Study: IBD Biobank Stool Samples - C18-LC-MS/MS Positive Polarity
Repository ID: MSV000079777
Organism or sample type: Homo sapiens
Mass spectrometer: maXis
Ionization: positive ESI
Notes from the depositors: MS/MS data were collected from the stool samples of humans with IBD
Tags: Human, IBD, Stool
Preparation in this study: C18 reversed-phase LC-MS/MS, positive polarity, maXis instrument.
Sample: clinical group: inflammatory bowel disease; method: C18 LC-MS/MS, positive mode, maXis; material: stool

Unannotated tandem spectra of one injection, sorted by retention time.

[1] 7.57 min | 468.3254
MZ;intensity
133.068;100
177.087;95
283.134;93
195.096;25
284.136;24
221.102;20
279.011;16
104.107;16
107.899;16
274.889;15

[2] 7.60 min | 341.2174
MZ;intensity
341.218;100
339.169;21
178.963;11
133.085;10
321.166;9
95.071;9
192.158;8
119.072;8
215.124;8
244.198;8

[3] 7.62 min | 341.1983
MZ;intensity
339.154;100
321.147;66
341.198;55
322.152;20
339.209;8
209.051;6
177.133;6
111.057;6
137.104;6
190.967;5

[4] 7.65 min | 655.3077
MZ;intensity
337.105;100
355.111;99
356.114;22
338.107;21
353.113;8
655.308;7
335.095;6
339.108;6
373.117;6
357.115;4

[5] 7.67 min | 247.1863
MZ;intensity
135.086;100
121.073;68
93.049;44
149.098;41
95.062;40
107.062;38
247.184;37
205.148;31
91.032;29
165.124;24

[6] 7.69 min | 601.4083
MZ;intensity
265.196;100
283.204;90
247.189;84
284.205;25
266.198;23
149.101;20
153.094;19
163.113;19
135.088;19
167.107;17

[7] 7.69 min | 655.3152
MZ;intensity
355.116;100
337.109;93
338.111;20
356.118;19
353.117;8
655.314;6
373.120;6
335.100;6
339.111;5
357.118;5

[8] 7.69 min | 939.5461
MZ;intensity
639.348;100
640.350;31
357.154;27
339.147;22
375.160;10
641.351;7
358.156;6
340.150;4
376.162;2
321.139;1

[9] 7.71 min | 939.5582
MZ;intensity
639.356;100
640.358;37
357.159;33
339.152;22
375.165;10
641.360;8
358.161;7
340.154;4
376.166;2
321.144;2

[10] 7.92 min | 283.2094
MZ;intensity
135.091;100
121.078;68
107.065;60
149.103;46
109.080;39
163.116;37
95.067;35
139.084;35
93.052;32
97.045;23

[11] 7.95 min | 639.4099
MZ;intensity
339.182;100
357.188;91
355.175;64
373.179;40
321.171;36
337.162;30
358.192;25
639.408;25
340.183;24
343.181;23

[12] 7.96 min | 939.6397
MZ;intensity
639.410;100
637.394;63
640.410;33
375.198;28
355.178;26
357.186;25
638.400;24
339.180;21
373.183;18
343.182;17

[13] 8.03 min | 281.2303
MZ;intensity
149.014;100
121.093;28
150.019;21
91.048;19
95.085;19
121.020;15
135.110;13
101.895;12
147.106;12
149.122;10

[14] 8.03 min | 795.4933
MZ;intensity
795.494;100
497.274;4
351.075;4
537.237;4
495.306;4
557.099;4
773.157;4
281.238;4
343.202;4
657.378;4

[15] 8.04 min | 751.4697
MZ;intensity
751.471;100
371.166;5
453.300;5
355.192;4
322.228;3
455.315;3
341.065;3
147.107;2
403.250;2
204.083;2

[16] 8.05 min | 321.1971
MZ;intensity
321.196;100
119.069;14
217.124;9
98.971;7
121.044;7
95.073;6
177.142;6
195.042;6
125.110;6
206.085;6

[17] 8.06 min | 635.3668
MZ;intensity
355.165;100
337.161;62
373.173;46
635.366;30
356.168;23
338.163;16
321.195;10
374.178;10
335.202;5
322.199;5

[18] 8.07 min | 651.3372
MZ;intensity
371.137;100
353.128;43
372.139;26
651.335;11
373.138;9
354.130;9
369.139;8
355.130;4
352.128;4
370.140;3

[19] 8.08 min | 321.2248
MZ;intensity
321.223;100
190.073;7
187.055;5
169.055;5
220.057;5
201.151;5
227.172;5
107.079;5
205.068;5
215.055;5

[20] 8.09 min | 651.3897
MZ;intensity
371.167;100
353.157;46
372.169;23
651.389;11
373.169;10
354.160;9
369.169;6
355.158;4
370.167;4
351.146;4

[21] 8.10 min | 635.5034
MZ;intensity
355.242;100
337.233;77
373.254;42
635.500;30
356.246;25
338.235;20
374.257;11
321.263;7
335.152;5
371.218;5

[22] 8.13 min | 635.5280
MZ;intensity
355.257;100
337.244;66
373.268;54
635.529;29
356.260;27
338.249;14
374.275;10
321.275;7
335.166;6
339.245;5

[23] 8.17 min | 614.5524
MZ;intensity
299.292;100
321.277;88
133.102;78
281.280;51
415.300;48
177.133;36
300.293;32
355.254;23
263.269;16
337.242;14

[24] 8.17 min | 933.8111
MZ;intensity
635.528;100
636.531;39
355.256;24
337.244;14
637.532;10
373.267;7
356.260;3
638.540;2
343.259;2
338.248;2

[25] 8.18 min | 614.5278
MZ;intensity
299.280;100
321.263;96
133.096;76
415.283;59
177.125;43
281.267;36
300.283;26
373.252;20
355.240;17
245.241;15

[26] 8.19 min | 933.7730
MZ;intensity
635.501;100
636.504;39
355.242;22
337.230;13
637.508;10
373.253;9
356.245;4
338.231;3
374.257;2
638.511;2

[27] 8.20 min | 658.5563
MZ;intensity
133.096;100
177.126;70
375.211;57
321.263;50
459.312;44
359.217;37
361.256;36
221.157;36
161.004;31
361.302;31

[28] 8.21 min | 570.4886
MZ;intensity
133.094;100
177.123;65
371.250;40
372.251;16
239.162;14
178.127;13
134.096;10
221.152;9
175.108;8
570.487;8

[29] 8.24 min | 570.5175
MZ;intensity
133.100;100
177.131;75
371.266;64
372.271;26
221.163;22
327.237;12
239.172;11
321.276;11
283.201;11
134.102;10

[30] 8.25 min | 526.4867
MZ;intensity
133.099;100
327.235;69
177.131;49
283.204;14
221.164;13
328.243;13
178.133;12
239.174;11
355.251;10
329.239;8

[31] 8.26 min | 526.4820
MZ;intensity
133.099;100
327.233;80
177.129;71
328.238;16
283.204;14
131.087;11
221.159;11
134.103;10
239.172;10
321.269;9

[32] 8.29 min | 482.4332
MZ;intensity
283.194;100
133.094;98
177.124;40
195.137;36
178.124;26
284.195;23
355.235;23
239.166;20
337.223;19
89.067;16

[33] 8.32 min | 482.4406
MZ;intensity
283.196;100
133.095;95
177.126;59
239.166;22
284.197;19
355.242;16
371.211;13
373.257;12
178.131;11
263.174;9

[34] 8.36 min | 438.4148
MZ;intensity
239.169;100
133.096;59
177.127;44
140.079;26
195.139;21
337.238;21
319.220;17
371.211;16
151.110;16
355.249;14

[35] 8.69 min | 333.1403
MZ;intensity
333.139;100
331.126;63
317.172;48
152.988;39
329.108;35
146.987;32
154.979;32
176.998;31
166.975;31
156.978;30

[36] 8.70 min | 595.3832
MZ;intensity
317.168;100
335.179;54
318.171;20
336.181;12
321.231;4
349.151;3
333.147;3
470.256;3
293.197;3
320.226;3

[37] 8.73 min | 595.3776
MZ;intensity
317.166;100
335.176;39
318.169;24
336.176;15
301.135;10
319.146;10
593.382;7
284.126;7
281.106;6
327.218;5

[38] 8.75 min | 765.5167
MZ;intensity
765.520;100
303.175;10
267.158;5
164.925;5
717.060;4
513.372;4
651.338;4
222.083;4
575.102;4
680.533;4

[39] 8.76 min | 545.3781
MZ;intensity
317.172;100
335.184;55
318.175;37
336.190;24
339.162;10
504.704;10
500.355;9
99.044;8
289.181;8
374.295;8

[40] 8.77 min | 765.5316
MZ;intensity
765.533;100
303.185;7
267.163;6
403.275;6
285.173;5
187.005;4
438.198;4
520.166;4
218.069;4
355.925;4

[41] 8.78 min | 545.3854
MZ;intensity
317.180;100
335.190;45
318.181;27
333.153;19
336.191;18
285.178;17
506.766;15
209.032;14
477.355;12
229.203;12

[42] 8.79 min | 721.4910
MZ;intensity
721.493;100
462.078;3
361.172;3
290.159;3
342.233;3
615.847;3
303.179;2
212.042;2
347.178;2
689.425;2

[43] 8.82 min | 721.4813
MZ;intensity
721.483;100
124.076;2
483.346;2
144.070;2
175.145;2
154.942;2
315.074;2
622.481;2
340.227;2
623.101;2

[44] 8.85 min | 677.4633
MZ;intensity
677.463;100
88.068;2
335.176;2
179.975;2
464.918;1
409.162;1
421.179;1
471.438;1
577.066;1
315.324;1

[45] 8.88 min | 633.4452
MZ;intensity
633.445;100
336.249;4
321.236;4
335.183;4
335.254;3
353.175;3
330.037;3
333.147;3
316.871;3
338.202;3

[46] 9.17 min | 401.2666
MZ;intensity
401.266;100
119.087;19
131.087;11
114.063;11
382.314;11
125.019;11
379.211;10
113.055;10
120.943;10
290.937;10

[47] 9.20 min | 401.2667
MZ;intensity
401.265;100
107.048;14
125.026;14
226.967;10
205.119;10
219.103;10
159.119;10
353.207;10
183.122;9
133.972;9

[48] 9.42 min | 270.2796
MZ;intensity
270.281;100
185.099;11
163.115;10
238.201;10
210.166;9
147.119;9
188.121;9
132.971;9
185.895;9
102.092;8

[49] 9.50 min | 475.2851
MZ;intensity
307.103;100
251.039;95
363.163;88
337.198;36
252.043;23
364.165;20
419.230;18
308.107;17
319.188;17
358.139;16

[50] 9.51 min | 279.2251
MZ;intensity
149.019;100
105.067;34
119.083;33
149.126;32
135.114;29
147.113;27
161.130;27
133.098;26
245.222;24
91.051;23

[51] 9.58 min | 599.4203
MZ;intensity
319.187;100
337.197;100
338.201;38
355.210;17
320.190;13
135.111;5
455.423;5
303.130;5
321.194;5
321.221;5

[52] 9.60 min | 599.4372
MZ;intensity
337.207;100
319.195;54
338.212;23
355.217;10
320.202;10
356.213;7
323.192;7
150.064;6
451.334;6
559.851;6

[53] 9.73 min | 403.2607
MZ;intensity
403.260;100
273.137;11
125.017;11
319.173;9
133.058;7
123.077;6
136.086;6
337.186;6
118.862;5
251.918;5

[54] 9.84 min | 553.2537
MZ;intensity
553.255;100
337.268;13
151.147;6
337.005;6
122.093;6
227.027;6
299.138;6
311.938;6
359.210;6
419.173;6

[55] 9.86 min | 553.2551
MZ;intensity
553.255;100
419.182;14
285.111;2
420.184;2
551.350;2
314.951;2
225.102;2
221.154;2
258.090;2
336.257;2

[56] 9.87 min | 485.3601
MZ;intensity
485.360;100
203.069;14
357.242;13
438.143;12
133.093;12
105.074;12
168.032;12
172.943;12
151.153;12
213.127;11

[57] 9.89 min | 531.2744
MZ;intensity
119.086;100
133.065;30
263.128;20
120.089;14
135.081;11
117.068;7
134.070;6
337.272;6
129.057;5
291.155;5

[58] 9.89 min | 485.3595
MZ;intensity
485.362;100
140.078;13
125.096;11
321.208;11
172.990;10
183.076;10
351.257;10
243.194;10
297.234;9
167.016;9

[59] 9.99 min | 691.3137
MZ;intensity
691.312;100
107.969;18
553.249;17
124.080;12
470.384;11
252.933;10
349.244;10
355.209;10
396.185;10
401.871;10

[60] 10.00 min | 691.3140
MZ;intensity
691.312;100
338.166;17
399.901;14
553.253;13
290.063;12
376.657;12
403.142;12
305.237;12
327.224;12
336.296;12

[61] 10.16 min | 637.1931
MZ;intensity
581.140;100
525.088;41
393.018;36
637.193;35
336.965;34
582.143;33
469.034;10
526.092;9
147.091;9
583.145;8

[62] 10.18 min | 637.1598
MZ;intensity
581.110;100
392.996;42
336.947;38
525.060;38
582.112;36
637.159;32
526.061;11
147.083;9
469.009;8
393.999;7

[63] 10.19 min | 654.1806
MZ;intensity
581.109;100
637.158;54
582.112;31
638.162;25
392.995;20
525.059;19
336.949;12
147.084;7
526.062;7
583.116;6

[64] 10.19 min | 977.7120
MZ;intensity
659.135;100
660.139;34
637.158;16
661.140;8
638.158;6
581.111;5
639.162;2
662.140;2
677.140;2
659.634;2

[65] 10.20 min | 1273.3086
MZ;intensity
637.159;100
581.109;42
638.161;37
582.112;12
639.162;9
659.135;6
525.057;6
583.118;4
393.001;3
526.062;2

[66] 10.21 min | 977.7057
MZ;intensity
659.132;100
660.135;41
637.152;11
661.136;10
638.157;5
581.106;4
639.163;3
677.137;3
582.109;2
339.174;1

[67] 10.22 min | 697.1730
MZ;intensity
659.132;100
660.133;24
581.105;12
637.155;11
582.107;5
638.156;3
525.055;3
392.993;3
677.136;2
583.110;1

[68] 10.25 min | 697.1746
MZ;intensity
659.131;100
660.134;19
581.105;12
637.154;10
525.054;5
582.111;5
392.994;3
638.160;3

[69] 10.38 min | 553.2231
MZ;intensity
553.224;100
295.176;25
313.188;22
301.189;22
331.196;20
332.191;20
420.158;15
286.876;14
295.228;14
422.099;14

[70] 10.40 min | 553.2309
MZ;intensity
553.233;100
419.159;23
313.191;14
420.166;14
295.179;12
355.054;12
331.197;12
401.188;11
551.595;10
240.851;9

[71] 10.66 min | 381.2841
MZ;intensity
185.004;100
188.999;74
174.984;61
190.992;53
187.001;52
167.032;51
170.991;48
199.019;47
181.046;44
159.004;40

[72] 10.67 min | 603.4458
MZ;intensity
339.209;100
321.199;63
339.253;19
340.214;18
322.203;13
357.214;11
601.447;11
323.200;10
317.194;10
371.201;10

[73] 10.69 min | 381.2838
MZ;intensity
170.988;100
198.994;83
188.998;74
199.019;70
185.005;69
174.986;64
186.999;54
153.016;49
203.015;45
172.985;44

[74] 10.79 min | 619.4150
MZ;intensity
539.991;100
477.978;38
557.998;33
337.169;21
413.964;18
475.978;17
393.961;17
617.450;16
352.939;14
415.958;14

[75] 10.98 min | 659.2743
MZ;intensity
659.278;100
361.168;9
307.125;7
339.210;7
364.132;7
276.061;7
332.243;7
408.877;6
513.311;6
328.233;6

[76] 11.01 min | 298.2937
MZ;intensity
298.294;100
187.145;16
288.107;15
171.117;13
155.038;12
241.139;11
254.883;11
103.069;11
235.846;10
202.121;10

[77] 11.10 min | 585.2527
MZ;intensity
299.130;100
300.134;25
271.132;6
170.093;5
203.131;5
404.066;5
133.084;5
183.226;4
227.110;4
269.108;4

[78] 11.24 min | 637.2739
MZ;intensity
637.272;100
393.067;31
147.107;16
635.395;15
582.224;13
307.096;13
343.216;13
140.059;12
229.044;12
263.086;11

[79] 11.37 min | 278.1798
MZ;intensity
149.017;100
278.176;17
249.142;16
234.116;14
172.121;13
150.024;13
106.065;12
140.982;11
186.137;11
188.866;11

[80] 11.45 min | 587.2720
MZ;intensity
299.131;100
300.136;19
301.144;11
271.137;6
302.148;5
239.117;3
286.137;3
287.136;3
298.677;3
123.080;3

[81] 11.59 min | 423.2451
MZ;intensity
173.007;100
170.992;92
189.001;79
185.007;74
184.985;69
167.032;65
158.993;59
174.988;59
176.999;55
156.976;55

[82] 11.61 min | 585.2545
MZ;intensity
299.132;100
300.135;20
286.123;14
287.127;5
301.137;4
271.136;4
297.117;4
227.111;3
284.107;2
583.235;2

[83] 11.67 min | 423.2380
MZ;intensity
170.990;100
173.005;85
174.984;79
185.003;71
172.984;67
158.990;61
188.999;54
145.010;52
155.030;52
199.020;52

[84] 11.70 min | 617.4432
MZ;intensity
617.442;100
615.425;66
330.232;41
337.217;31
329.228;23
539.985;20
338.221;19
477.979;14
321.229;13
323.229;13

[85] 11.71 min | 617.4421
MZ;intensity
617.440;100
337.219;26
615.425;23
329.225;20
330.228;16
339.233;14
539.983;12
300.193;9
614.411;8
477.971;7

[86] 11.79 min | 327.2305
MZ;intensity
327.234;100
103.077;19
285.278;16
117.090;15
215.901;11
215.106;10
323.236;10
325.210;9
109.099;9
150.141;9

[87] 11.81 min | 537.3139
MZ;intensity
537.316;100
356.965;11
320.877;10
285.968;9
520.521;9
254.928;9
327.998;9
495.217;9
299.211;9
231.045;9

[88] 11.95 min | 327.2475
MZ;intensity
327.249;100
325.236;14
261.903;12
243.899;11
233.916;11
165.125;11
267.215;11
201.175;10
96.956;10
217.900;10

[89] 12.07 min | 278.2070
MZ;intensity
149.032;100
150.035;16
105.075;14
179.099;12
222.131;12
118.962;11
184.901;11
250.126;11
149.106;10
158.123;10

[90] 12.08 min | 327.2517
MZ;intensity
327.253;100
285.315;17
115.973;15
325.241;14
230.889;13
215.904;12
261.918;11
238.901;10
167.023;9
124.102;9

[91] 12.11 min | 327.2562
MZ;intensity
327.254;100
284.322;19
124.099;16
210.901;16
192.893;11
201.133;11
256.283;11
285.300;10
211.127;10
103.079;10

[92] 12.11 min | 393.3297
MZ;intensity
149.037;100
393.332;26
349.258;16
303.251;15
150.040;14
215.914;12
176.008;12
182.091;12
258.939;11
109.038;11

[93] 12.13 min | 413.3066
MZ;intensity
413.304;100
301.171;59
189.034;41
135.133;21
171.018;14
184.908;12
279.122;11
167.097;11
203.162;11
373.287;11

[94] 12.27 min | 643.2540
MZ;intensity
643.253;100
351.228;8
640.378;8
343.198;8
466.758;6
223.035;6
440.400;6
232.072;6
546.988;6
413.257;6

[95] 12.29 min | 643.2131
MZ;intensity
643.213;100
361.193;2
511.129;2
250.005;2
263.134;1
309.083;1
326.157;1
336.099;1
343.736;1
640.317;1

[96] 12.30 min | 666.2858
MZ;intensity
621.236;100
622.239;31
509.126;29
279.082;25
565.179;23
335.134;22
433.102;20
453.069;18
623.241;17
223.026;17

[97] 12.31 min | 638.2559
MZ;intensity
509.126;100
215.116;78
279.079;57
271.173;56
223.023;52
621.237;52
453.069;50
335.139;50
565.180;48
510.128;42

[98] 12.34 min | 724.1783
MZ;intensity
683.153;100
685.160;84
684.161;65
101.059;29
686.155;18
669.132;16
185.877;15
317.089;13
415.071;12
251.214;12

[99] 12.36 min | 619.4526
MZ;intensity
539.973;100
509.154;59
477.962;51
223.039;50
557.983;43
271.192;42
619.456;41
617.433;40
339.231;30
279.098;28

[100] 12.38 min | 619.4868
MZ;intensity
540.002;100
558.012;66
477.988;55
619.487;47
339.252;37
475.989;34
393.968;32
455.987;28
617.474;26
413.973;24

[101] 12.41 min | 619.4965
MZ;intensity
540.013;100
339.253;63
619.497;52
477.995;52
475.997;46
558.021;44
617.484;39
264.275;25
413.982;22
247.933;19

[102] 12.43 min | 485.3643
MZ;intensity
485.364;100
482.289;20
205.039;12
141.920;12
483.299;11
139.156;11
352.367;10
192.003;10
121.106;10
239.115;10

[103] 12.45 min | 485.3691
MZ;intensity
485.367;100
321.251;18
208.140;13
482.954;13
105.072;13
194.056;12
101.076;12
483.298;12
131.000;10
244.942;10

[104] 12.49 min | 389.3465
MZ;intensity
149.027;100
150.027;19
121.061;12
307.276;12
283.101;11
202.055;11
224.159;11
124.092;11
168.901;11
192.877;10

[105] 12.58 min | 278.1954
MZ;intensity
149.027;100
234.134;26
121.028;20
278.196;17
145.107;14
207.108;14
133.103;14
148.058;13
265.133;13
144.082;13

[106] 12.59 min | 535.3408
MZ;intensity
535.340;100
426.807;26
312.164;19
363.794;18
408.792;17
467.176;15
381.806;13
489.820;13
336.813;12
183.126;12

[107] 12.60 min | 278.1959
MZ;intensity
149.026;100
278.192;22
249.157;18
250.159;18
234.132;15
201.049;14
248.152;12
149.096;12
192.878;11
144.928;11

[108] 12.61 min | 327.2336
MZ;intensity
327.234;100
238.883;14
109.107;11
216.890;10
192.878;9
232.869;9
210.884;8
186.224;8
110.010;8
325.213;8

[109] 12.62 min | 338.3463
MZ;intensity
338.345;100
214.109;11
240.285;11
270.283;11
127.078;10
140.113;10
124.093;10
189.005;10
116.105;10
255.875;10

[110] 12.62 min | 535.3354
MZ;intensity
535.336;100
363.793;22
426.800;21
318.798;20
401.308;17
291.807;16
408.793;16
471.805;15
381.807;15
336.805;14

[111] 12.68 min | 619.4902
MZ;intensity
540.003;100
339.250;49
558.014;45
477.988;40
619.485;32
475.995;21
413.972;17
455.989;17
351.959;16
331.957;15

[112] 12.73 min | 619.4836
MZ;intensity
540.001;100
339.245;37
558.011;36
477.982;31
415.970;25
475.985;25
455.982;18
329.959;16
619.486;15
541.002;14

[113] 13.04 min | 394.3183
MZ;intensity
394.319;100
134.087;12
322.230;5
323.237;4
135.089;2
324.244;2
206.102;1
282.198;1
225.036;1
106.056;1

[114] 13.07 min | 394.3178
MZ;intensity
394.318;100
134.087;15
322.229;4
323.236;4
135.090;2
324.237;1
282.202;1
106.058;1

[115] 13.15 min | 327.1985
MZ;intensity
327.198;100
325.182;17
233.881;15
238.853;15
215.869;15
230.853;11
186.203;10
222.842;10
217.865;10
210.865;10

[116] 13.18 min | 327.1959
MZ;intensity
327.197;100
233.875;15
325.175;10
215.873;9
192.854;9
170.978;8
325.131;8
202.845;8
230.846;7
238.855;7

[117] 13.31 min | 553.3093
MZ;intensity
313.135;100
553.312;39
315.138;16
550.549;15
314.140;15
247.179;14
94.062;12
254.041;12
289.070;11
157.948;11

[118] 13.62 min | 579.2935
MZ;intensity
579.292;100
577.347;19
570.962;18
373.252;16
131.074;16
373.122;16
533.299;16
184.870;15
540.756;13
226.173;13
